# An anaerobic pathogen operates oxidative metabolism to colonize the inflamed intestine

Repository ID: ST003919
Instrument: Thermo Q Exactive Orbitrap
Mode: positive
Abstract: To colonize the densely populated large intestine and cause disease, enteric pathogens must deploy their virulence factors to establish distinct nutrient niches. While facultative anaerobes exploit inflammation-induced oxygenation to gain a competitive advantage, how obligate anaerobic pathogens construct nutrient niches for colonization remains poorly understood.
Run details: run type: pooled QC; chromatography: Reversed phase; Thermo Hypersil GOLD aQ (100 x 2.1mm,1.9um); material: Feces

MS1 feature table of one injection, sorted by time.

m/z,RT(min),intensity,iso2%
118.0861,10.57,2.1e6,-
271.0599,10.58,2.6e6,-
83.0608,10.58,1.2e6,-
611.2664,10.58,1.2e6,6
788.4295,10.60,1.3e6,10
489.6059,10.62,8.7e5,-
118.0861,10.63,2.1e6,-
83.0608,10.63,1.1e6,-
260.1492,10.64,1.6e6,-
118.0861,10.70,2.0e6,-
349.1790,10.71,1.7e6,5
255.0651,10.71,8.9e5,-
118.0862,10.78,2.0e6,-
724.3731,10.79,2.7e6,-
664.8275,10.79,7.8e5,-
724.1225,10.80,1.8e6,-
965.1606,10.80,1.6e6,-
740.6545,10.80,1.1e6,-
325.1505,10.80,1.0e6,3
443.2176,10.80,7.8e5,4
118.0862,10.82,2.1e6,-
651.3599,10.84,1.2e6,-
118.0862,10.90,2.1e6,-
260.1493,10.91,1.1e6,-
118.0862,10.95,2.1e6,-
118.0862,10.96,2.0e6,-
613.2823,10.97,9.5e5,9
319.1651,11.01,1.3e6,-
118.0861,11.02,2.1e6,-
118.0861,11.04,2.2e6,-
85.0846,11.05,8.5e5,-
83.0609,11.06,1.5e6,-
118.0861,11.06,2.5e6,-
531.1049,11.07,4.2e6,5
277.0470,11.08,3.8e6,-
118.0863,11.08,2.2e6,-
549.3203,11.09,9.3e5,-
83.0609,11.10,1.4e6,-
218.2115,11.10,8.1e5,-
262.1648,11.11,1.6e6,-
260.1492,11.11,7.8e5,-
531.3099,11.11,2.4e6,4
616.2219,11.11,1.3e6,6
594.2401,11.11,1.2e6,8
441.2019,11.12,2.8e6,4
628.2931,11.12,1.1e6,-
118.0862,11.16,2.2e6,-
411.1914,11.17,7.6e6,3
257.0808,11.17,6.0e6,-
433.1734,11.17,9.4e5,4
257.0808,11.20,7.0e6,1
711.7039,11.21,1.8e6,-
216.1596,11.21,8.0e5,-
260.1493,11.22,1.3e6,-
489.3072,11.23,8.2e5,-
613.2825,11.24,9.6e5,9
349.2584,11.26,1.2e6,-
434.1810,11.26,8.9e5,5
287.0550,11.29,1.0e6,-
612.3716,11.32,3.7e6,-
118.0862,11.33,2.2e6,-
533.3256,11.34,1.0e6,-
643.2927,11.34,8.3e5,7
442.1642,11.35,3.5e6,5
464.1462,11.36,1.6e6,4
118.0861,11.36,2.2e6,-
664.8275,11.37,1.7e6,-
990.9535,11.38,2.0e6,-
660.9715,11.38,8.7e5,-
118.0861,11.39,2.2e6,-
118.0861,11.41,2.4e6,-
463.1838,11.43,3.0e6,4
740.4298,11.43,1.0e6,-
903.3784,11.43,9.2e5,17
118.0861,11.45,2.3e6,-
83.0609,11.46,1.3e6,-
319.1651,11.48,1.2e6,-
307.0575,11.48,8.4e5,-
475.1233,11.54,1.0e6,5
83.0608,11.56,1.5e6,-
349.2582,11.56,2.3e6,-
498.2882,11.57,5.4e6,5
596.2557,11.57,2.6e6,8
618.2374,11.57,2.3e6,-
927.9327,11.57,1.5e6,-
919.4194,11.57,1.4e6,-
944.9592,11.57,1.3e6,-
516.2989,11.57,8.9e5,-
85.0845,11.58,7.9e5,-
945.4606,11.58,1.4e6,-
928.4342,11.58,1.5e6,-
83.0608,11.59,1.2e6,-
118.0861,11.59,1.4e6,-
83.0608,11.61,1.5e6,-
650.3894,11.62,1.0e6,-
118.0861,11.62,1.7e6,-
480.2777,11.62,1.7e6,7
118.0861,11.64,2.1e6,-
118.0861,11.65,2.0e6,-
403.1021,11.66,1.2e6,-
825.5076,11.67,9.2e5,12
321.1807,11.69,1.7e6,-
627.3364,11.69,9.7e5,-
118.0861,11.69,2.2e6,-
627.7375,11.69,1.5e6,-
627.5370,11.69,1.5e6,-
784.1693,11.69,1.3e6,-
784.4200,11.69,1.3e6,-
523.1156,11.69,1.2e6,-
783.9185,11.69,8.3e5,-
627.9381,11.70,8.2e5,-
309.0869,11.74,1.7e6,2
362.2171,11.79,8.9e5,4
118.0861,11.86,2.2e6,-
498.2882,11.87,1.0e6,6
480.2776,11.87,3.6e6,4
336.2377,11.87,9.0e5,-
538.2806,11.87,1.3e6,4
319.2113,11.87,7.7e5,-
83.0608,11.88,1.4e6,-
591.3175,11.88,1.2e6,7
118.0861,11.88,2.2e6,-
406.2950,11.89,2.9e6,-
507.2734,11.90,7.7e5,5
573.7001,11.93,1.4e6,-
716.8731,11.93,1.4e6,-
573.9007,11.93,1.1e6,-
573.4995,11.93,9.3e5,-
716.6225,11.93,8.7e5,-
529.2943,11.96,2.5e6,4
621.9360,12.00,1.1e6,-
622.1365,12.00,9.7e5,-
118.0862,12.03,2.2e6,-
480.2778,12.04,6.2e6,4
593.3333,12.04,5.0e6,7
516.2990,12.04,4.6e6,-
847.4123,12.04,1.0e6,-
636.0619,12.04,1.8e6,-
635.8112,12.05,1.4e6,-
467.2862,12.08,1.3e6,3
380.1913,12.08,8.9e5,-
650.7052,12.09,1.8e6,-
538.2807,12.10,3.1e6,-
118.0861,12.10,2.2e6,-
596.3169,12.10,2.8e6,-
596.5175,12.10,2.5e6,-
745.1441,12.10,1.9e6,-
596.7181,12.10,1.7e6,-
744.8935,12.10,1.4e6,-
782.4578,12.10,7.8e5,-
133.3292,12.10,7.8e5,-
596.1163,12.11,1.6e6,-
518.2947,12.11,1.2e6,-
500.2945,12.11,8.5e5,-
535.3211,12.12,4.8e6,6
591.3175,12.12,3.0e6,-
745.6456,12.12,1.3e6,-
1048.6167,12.12,1.2e6,-
539.2841,12.12,1.0e6,-
462.2671,12.12,1.8e6,-
533.3014,12.13,8.0e5,-
83.0608,12.13,1.8e6,-
305.2321,12.13,8.1e5,-
587.2864,12.14,2.1e6,-
589.3021,12.17,1.7e6,-
118.0862,12.22,2.0e6,-
363.1947,12.22,1.4e6,4
591.3179,12.23,6.1e6,6
84.0812,12.24,8.9e6,-
118.0862,12.25,2.1e6,-
589.3021,12.26,4.1e6,-
336.2531,12.31,9.7e5,-
559.8158,12.32,1.0e6,-
406.2950,12.32,8.4e5,-
532.2940,12.33,2.0e6,4
549.3204,12.33,1.0e6,5
118.0861,12.34,2.1e6,-
363.1947,12.36,1.3e6,4
118.0862,12.38,2.1e6,-
496.2726,12.43,8.2e5,4
804.7140,12.44,2.0e6,-
118.0861,12.46,2.2e6,-
514.2834,12.46,5.6e6,4
536.2652,12.46,1.1e6,5
118.0861,12.49,2.1e6,-
273.0756,12.51,1.7e6,-
695.3780,12.52,1.3e6,7
118.0861,12.53,2.1e6,-
397.1792,12.55,3.7e6,4
118.0862,12.55,2.1e6,-
267.1161,12.55,1.1e6,4
419.1610,12.55,1.2e6,4
489.3072,12.56,2.4e6,5
966.0874,12.58,1.1e6,-
517.3306,12.58,1.0e6,5
118.0861,12.61,2.1e6,-
442.3162,12.61,2.1e6,4
547.3047,12.61,1.5e6,6
531.3099,12.64,4.6e6,4
514.2834,12.64,1.9e6,5
496.2726,12.64,1.8e6,5
83.0609,12.64,1.4e6,-
392.2178,12.64,8.9e5,4
118.0861,12.64,2.2e6,-
118.0862,12.68,2.1e6,-
344.2794,12.71,2.3e6,2
230.1751,12.71,9.6e5,-
118.0861,12.75,2.1e6,-
450.2961,12.75,8.4e5,4
118.0861,12.80,2.4e6,-
83.0608,12.81,1.5e6,-
597.2870,12.83,4.9e6,8
118.0861,12.84,2.6e6,-
118.0861,12.86,2.5e6,-
83.0608,12.86,1.5e6,-
452.3117,12.87,6.9e6,3
344.2793,12.87,1.9e6,3
630.2973,12.87,9.1e5,6
118.0861,12.89,2.2e6,-
118.0861,12.93,2.2e6,-
517.3306,12.94,8.7e5,-
118.0861,12.96,2.2e6,-
216.1959,12.96,1.7e6,-
452.3117,12.96,8.0e5,4
83.0609,12.99,1.6e6,-
959.5205,12.99,1.0e6,18
331.0810,13.00,4.7e6,1
546.3094,13.01,1.9e6,4
563.3359,13.01,1.7e6,4
118.0861,13.04,2.4e6,-
536.2651,13.05,9.1e5,-
514.2832,13.06,1.2e6,7
494.2569,13.07,1.2e6,4
452.3116,13.07,7.7e5,-
211.1329,13.08,3.0e6,-
118.0861,13.09,2.3e6,-
211.1329,13.12,8.0e6,1
118.0861,13.12,2.3e6,-
516.2990,13.14,5.2e6,5
498.2883,13.14,4.9e6,4
480.2778,13.14,3.3e6,5
538.2808,13.14,2.1e6,5
83.0608,13.14,1.8e6,-
500.3040,13.16,1.4e6,5
517.3307,13.17,4.1e6,5
464.2830,13.17,1.9e6,5
482.2935,13.17,1.2e6,6
521.3473,13.18,7.8e5,-
118.0861,13.20,2.4e6,-
452.3116,13.21,8.5e5,-
83.0608,13.22,1.7e6,-
85.0845,13.22,8.1e5,-
1031.5897,13.24,8.9e6,21
480.2776,13.24,4.4e6,5
1048.6163,13.24,3.0e6,-
462.2669,13.24,2.6e6,7
74.0964,13.24,9.7e5,-
133.3291,13.24,9.3e5,-
538.2805,13.24,3.1e6,7
83.0608,13.24,2.0e6,-
191.1641,13.25,1.0e6,-
90.5261,13.25,9.2e5,-
118.0861,13.26,2.6e6,-
535.3048,13.26,8.1e5,-
504.2623,13.35,4.6e6,4
118.0861,13.40,2.7e6,-
311.2213,13.40,2.7e6,2
392.3002,13.40,1.6e6,-
293.2108,13.40,1.1e6,-
364.2689,13.41,8.9e6,2
369.2244,13.41,7.7e6,2
329.2319,13.41,1.3e6,-
83.0608,13.42,1.7e6,-
118.0861,13.45,2.4e6,-
83.0608,13.49,1.6e6,-
118.0861,13.50,2.5e6,-
515.3148,13.52,9.9e5,4
482.2933,13.53,2.5e6,4
83.0608,13.53,1.6e6,-
464.2827,13.53,9.1e5,6
205.1435,13.55,1.2e6,-
500.2488,13.55,2.4e6,5
83.0608,13.56,1.5e6,-
74.0964,13.57,8.1e5,-
118.0861,13.58,2.6e6,-
487.3417,13.58,1.4e6,5
413.2660,13.58,1.0e6,-
373.2735,13.58,7.0e6,4
355.2627,13.58,1.7e6,3
355.2453,13.59,7.2e6,2
297.2423,13.59,4.8e6,2
315.2529,13.59,3.7e6,2
350.2899,13.59,3.5e6,2
279.2318,13.59,2.5e6,-
426.3211,13.59,2.5e6,4
378.3212,13.59,2.5e6,2
957.5051,13.59,1.3e6,20
994.5221,13.59,1.2e6,18
391.2840,13.59,8.1e5,-
118.0861,13.59,2.5e6,-
118.0861,13.61,2.7e6,-
226.1801,13.63,6.7e6,1
289.2484,13.63,2.8e6,-
266.1726,13.63,2.3e6,-
118.0861,13.65,2.6e6,-
214.1801,13.65,1.6e6,-
90.5262,13.65,7.8e5,-
515.3149,13.66,2.0e6,3
857.4469,13.68,1.0e6,-
246.2427,13.75,1.5e6,-
118.0861,13.78,2.6e6,-
193.1587,13.78,1.6e6,-
259.0964,13.80,9.9e5,-
348.2742,13.84,4.7e6,2
353.2295,13.84,1.4e6,-
376.3054,13.84,8.4e5,-
295.2266,13.84,7.8e5,-
84.0812,13.85,8.8e6,-
74.0964,13.86,8.1e5,-
511.3029,13.88,8.3e5,4
118.0861,13.88,2.6e6,-
589.1640,13.89,1.2e6,7
426.3211,13.89,1.7e6,4
520.3632,13.89,1.1e6,6
118.0861,13.91,2.6e6,-
83.0608,13.91,1.8e6,-
262.2376,13.92,1.6e6,-
480.2777,13.92,9.2e5,7
391.2840,13.93,6.3e6,3
355.2629,13.93,6.1e6,4
431.2766,13.93,3.4e6,4
817.5820,13.93,6.3e6,16
839.5639,13.93,3.6e6,15
269.0807,13.94,1.3e6,-
74.0964,13.94,9.0e5,-
84.0812,13.95,8.3e6,-
118.0861,13.95,2.8e6,-
83.0608,13.96,1.4e6,-
84.0812,13.98,7.4e6,-
118.0861,14.00,2.5e6,-
74.0964,14.00,8.3e5,-
83.0608,14.02,1.6e6,-
379.2952,14.06,1.2e6,2
373.2735,14.07,3.9e6,3
118.0861,14.09,2.6e6,-
482.2934,14.09,1.2e6,6
299.0913,14.10,1.1e6,-
522.2859,14.10,9.3e5,4
74.0964,14.10,8.4e5,-
412.3055,14.12,7.7e5,-
326.2324,14.13,9.6e5,-
84.0812,14.13,8.8e6,-
74.0964,14.13,8.9e5,-
84.0812,14.16,8.6e6,-
394.2257,14.18,1.3e6,4
517.3306,14.19,2.5e6,4
389.2684,14.20,1.6e6,3
353.2473,14.20,1.1e6,3
424.3055,14.21,8.7e6,4
118.0861,14.22,2.7e6,-
84.0812,14.23,8.3e6,-
837.5482,14.26,2.7e6,-
429.2610,14.26,2.2e6,8
426.3212,14.26,8.4e6,4
118.0861,14.26,2.9e6,-
431.2767,14.27,8.7e6,3
839.5640,14.27,7.4e6,15
817.5821,14.27,5.3e6,14
355.2629,14.27,1.7e6,2
305.1746,14.27,1.6e6,-
83.0608,14.27,2.0e6,-
472.3033,14.27,9.5e5,5
84.0812,14.28,8.8e6,-
379.2953,14.29,4.3e6,3
83.0608,14.30,1.9e6,-
74.0964,14.30,9.5e5,-
84.0812,14.31,8.8e6,-
83.0609,14.31,1.7e6,-
383.3266,14.32,1.1e6,-
118.0861,14.33,2.6e6,-
361.2847,14.34,1.1e6,3
84.0812,14.36,7.9e6,-
74.0964,14.37,8.6e5,-
118.0861,14.37,2.5e6,-
118.0862,14.39,2.3e6,-
84.0812,14.40,9.0e6,-
553.2941,14.41,1.3e6,4
504.3681,14.43,1.1e6,6
118.0861,14.43,2.5e6,-
500.3038,14.44,2.2e6,5
517.3305,14.44,1.3e6,4
74.0964,14.44,9.0e5,-
83.0608,14.44,1.7e6,-
84.0812,14.45,8.9e6,-
228.1958,14.45,1.6e6,-
84.0812,14.46,8.4e6,-
426.3211,14.47,1.5e6,4
83.0608,14.48,1.8e6,-
490.3525,14.48,1.8e6,6
473.3259,14.48,1.1e6,5
